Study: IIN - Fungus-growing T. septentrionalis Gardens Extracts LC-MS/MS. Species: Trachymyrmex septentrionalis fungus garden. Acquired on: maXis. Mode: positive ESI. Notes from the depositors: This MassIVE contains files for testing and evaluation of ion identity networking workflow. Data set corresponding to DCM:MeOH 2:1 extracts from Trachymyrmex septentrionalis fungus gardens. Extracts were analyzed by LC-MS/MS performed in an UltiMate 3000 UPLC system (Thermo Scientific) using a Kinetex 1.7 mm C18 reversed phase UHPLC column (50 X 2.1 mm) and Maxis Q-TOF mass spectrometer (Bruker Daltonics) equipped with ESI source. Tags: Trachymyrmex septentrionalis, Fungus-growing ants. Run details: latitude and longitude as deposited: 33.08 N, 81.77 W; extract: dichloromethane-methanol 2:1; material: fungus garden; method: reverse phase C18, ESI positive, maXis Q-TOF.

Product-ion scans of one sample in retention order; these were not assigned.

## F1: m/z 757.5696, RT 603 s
164.015 → 6694; 173.148 → 4191; 184.075 → 10000; 191.110 → 3457; 197.159 → 2649; 255.082 → 2759; 335.159 → 2977; 348.194 → 2977; 355.098 → 4561; 393.268 → 3236; 415.064 → 3383; 428.376 → 3162; 431.192 → 4561; 431.242 → 2867; 431.292 → 4892; 432.165 → 5149; 432.254 → 3714; 515.401 → 4928; 516.399 → 3236; 533.310 → 2905; 535.332 → 2500; 544.279 → 2538; 544.324 → 3935; 575.526 → 3016; 589.442 → 2759; 599.557 → 3126; 627.471 → 2905; 645.435 → 8680; 645.474 → 7023; 645.520 → 3529; 646.419 → 5036; 647.539 → 3604; 651.724 → 4266; 691.542 → 3236; 715.033 → 2831; 755.497 → 2977

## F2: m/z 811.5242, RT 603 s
119.959 → 665; 120.968 → 489; 138.059 → 1831; 138.152 → 671; 161.126 → 620; 164.158 → 546; 183.961 → 466; 184.081 → 922; 185.088 → 478; 218.026 → 591; 235.975 → 671; 236.037 → 10000; 237.021 → 956; 237.046 → 728; 292.130 → 495; 301.220 → 512; 306.112 → 450; 318.138 → 723; 319.150 → 461; 336.092 → 643; 336.153 → 961; 336.204 → 472; 340.126 → 552; 423.122 → 489; 424.254 → 643; 480.366 → 421; 522.350 → 586; 575.406 → 483; 575.522 → 1365; 576.477 → 591; 576.527 → 523; 597.443 → 461; 597.492 → 1542; 598.434 → 876; 601.529 → 910; 602.516 → 444

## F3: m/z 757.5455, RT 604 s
138.046 → 927; 138.067 → 846; 164.012 → 1147; 165.030 → 950; 184.076 → 2502; 215.058 → 765; 279.156 → 904; 288.969 → 846; 292.977 → 823; 293.067 → 927; 313.199 → 707; 343.041 → 858; 375.206 → 1078; 417.249 → 858; 432.274 → 1193; 453.152 → 892; 472.339 → 765; 515.306 → 892; 516.375 → 1205; 546.368 → 846; 582.399 → 742; 599.462 → 858; 620.504 → 742; 645.423 → 1287; 646.446 → 2306; 647.471 → 707; 649.159 → 1113; 687.055 → 788; 689.492 → 2805; 692.495 → 939; 692.639 → 881; 696.510 → 904; 719.599 → 811; 754.540 → 742; 755.471 → 858; 757.551 → 10000

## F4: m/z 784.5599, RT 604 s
95.089 → 694; 116.074 → 620; 123.120 → 754; 125.002 → 575; 137.141 → 791; 161.130 → 754; 169.025 → 590; 184.074 → 10000; 186.076 → 649; 197.012 → 694; 205.128 → 620; 217.091 → 754; 246.140 → 1462; 271.112 → 590; 272.117 → 605; 290.156 → 709; 301.206 → 627; 318.130 → 582; 337.119 → 590; 391.260 → 791; 392.200 → 761; 393.272 → 657; 403.240 → 671; 504.261 → 612; 511.360 → 627; 560.350 → 694; 575.499 → 7148; 576.507 → 1246; 610.997 → 701; 672.448 → 1194; 673.424 → 1254; 673.458 → 814; 674.458 → 3157; 736.605 → 709; 737.592 → 597; 784.562 → 8535

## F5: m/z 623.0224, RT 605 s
204.964 → 903; 229.925 → 1233; 269.930 → 1261; 274.920 → 1541; 289.931 → 1690; 290.007 → 903; 291.938 → 1261; 331.958 → 1459; 333.953 → 1316; 333.970 → 1183; 349.935 → 980; 351.934 → 1244; 352.912 → 1161; 353.939 → 1806; 354.918 → 936; 354.939 → 958; 373.984 → 908; 393.939 → 3066; 394.003 → 2433; 395.956 → 1134; 395.979 → 1040; 413.957 → 1954; 413.998 → 2114; 415.939 → 1932; 416.941 → 1393; 416.987 → 1112; 455.972 → 2703; 475.961 → 2548; 476.008 → 3330; 477.003 → 969; 477.999 → 5519; 478.994 → 1332; 539.988 → 10000; 541.008 → 2786; 541.046 → 1607; 558.004 → 3981

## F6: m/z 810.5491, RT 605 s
138.049 → 1785; 156.046 → 860; 167.996 → 511; 169.064 → 582; 218.018 → 1274; 229.107 → 602; 236.011 → 7876; 236.030 → 10000; 237.033 → 679; 238.901 → 498; 246.149 → 828; 247.103 → 770; 267.127 → 640; 290.132 → 983; 336.144 → 1896; 415.223 → 679; 424.284 → 1119; 425.320 → 627; 434.278 → 582; 440.221 → 685; 553.058 → 543; 575.494 → 1384; 576.526 → 1998; 597.439 → 634; 597.496 → 989; 598.460 → 608; 598.495 → 1274; 601.491 → 667; 601.527 → 660; 695.417 → 912; 695.464 → 634; 695.548 → 789; 696.434 → 530; 696.478 → 873; 697.473 → 537; 807.939 → 537

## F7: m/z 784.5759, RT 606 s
116.081 → 1215; 125.004 → 951; 135.128 → 1348; 167.979 → 2351; 183.820 → 925; 184.047 → 3831; 184.076 → 8545; 185.081 → 1083; 192.080 → 978; 262.140 → 991; 273.103 → 885; 281.069 → 1176; 325.172 → 1083; 336.195 → 1030; 354.317 → 1307; 439.399 → 859; 462.162 → 1096; 492.273 → 1176; 501.287 → 951; 539.422 → 1096; 560.263 → 938; 562.468 → 1070; 575.500 → 10000; 575.557 → 1638; 653.549 → 1004; 658.932 → 1307; 673.494 → 1176; 674.391 → 1704; 742.482 → 1586; 757.454 → 1414; 781.149 → 1030; 781.550 → 964; 782.552 → 859; 782.602 → 964; 782.866 → 964; 784.574 → 4043

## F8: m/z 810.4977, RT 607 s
109.105 → 552; 120.959 → 473; 123.115 → 581; 138.058 → 718; 138.093 → 478; 162.102 → 473; 165.052 → 552; 185.076 → 484; 193.157 → 604; 226.103 → 547; 235.966 → 558; 236.030 → 10000; 237.044 → 541; 244.130 → 490; 286.873 → 518; 336.200 → 575; 383.054 → 501; 419.273 → 547; 481.339 → 473; 554.291 → 632; 575.478 → 695; 577.547 → 535; 577.585 → 547; 597.452 → 872; 597.491 → 1270; 597.550 → 689; 598.467 → 1543; 599.547 → 575; 601.494 → 757; 610.489 → 501; 612.391 → 581; 615.516 → 547; 639.458 → 587; 639.530 → 512; 641.458 → 643; 807.481 → 478

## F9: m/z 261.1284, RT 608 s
108.064 → 5962; 133.970 → 10000; 144.995 → 3911; 170.989 → 1795; 218.145 → 3013; 228.828 → 2116; 228.958 → 1731; 228.987 → 1795; 235.880 → 4745; 238.879 → 4615; 258.742 → 4615

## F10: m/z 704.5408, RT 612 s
121.117 → 1455; 188.108 → 1436; 190.086 → 1812; 190.135 → 1722; 190.157 → 1713; 245.125 → 3276; 286.140 → 5098; 286.171 → 5239; 304.099 → 3267; 304.145 → 4900; 305.171 → 1277; 322.117 → 2030; 322.157 → 10000; 323.189 → 2386; 332.177 → 1703; 350.137 → 2218; 350.173 → 5840; 351.132 → 1862; 351.172 → 1842; 368.195 → 1327; 388.281 → 1376; 434.215 → 1664; 434.293 → 5879; 434.322 → 4258; 435.305 → 2278; 435.332 → 2693; 462.243 → 1970; 462.290 → 1643; 462.307 → 1951; 463.311 → 1525; 480.273 → 1376; 546.401 → 2089; 591.396 → 2732; 592.350 → 1257; 592.370 → 1495; 592.428 → 2445

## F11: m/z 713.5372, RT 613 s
212.945 → 1216; 265.233 → 2053; 289.210 → 1406; 297.129 → 1216; 303.200 → 1103; 304.277 → 1711; 333.191 → 1388; 335.228 → 1541; 338.251 → 1027; 343.069 → 1312; 365.303 → 1273; 399.393 → 2129; 432.283 → 970; 433.143 → 1445; 433.239 → 2186; 433.292 → 10000; 434.291 → 4182; 435.295 → 1236; 441.338 → 970; 472.963 → 1273; 474.369 → 1635; 543.412 → 1312; 547.275 → 1122; 573.440 → 1920; 573.497 → 989; 575.464 → 970; 606.886 → 2129; 627.531 → 1293; 651.967 → 1064; 671.385 → 970; 695.531 → 1426; 695.570 → 1046; 696.479 → 1958; 696.536 → 1368; 711.019 → 1273; 713.537 → 4944

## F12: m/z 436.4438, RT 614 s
237.144 → 1039; 242.263 → 861; 254.959 → 760; 265.084 → 1050; 314.158 → 603; 354.376 → 10000; 355.361 → 2949; 355.412 → 1017; 358.017 → 1240; 377.209 → 693; 392.120 → 581; 436.449 → 1721
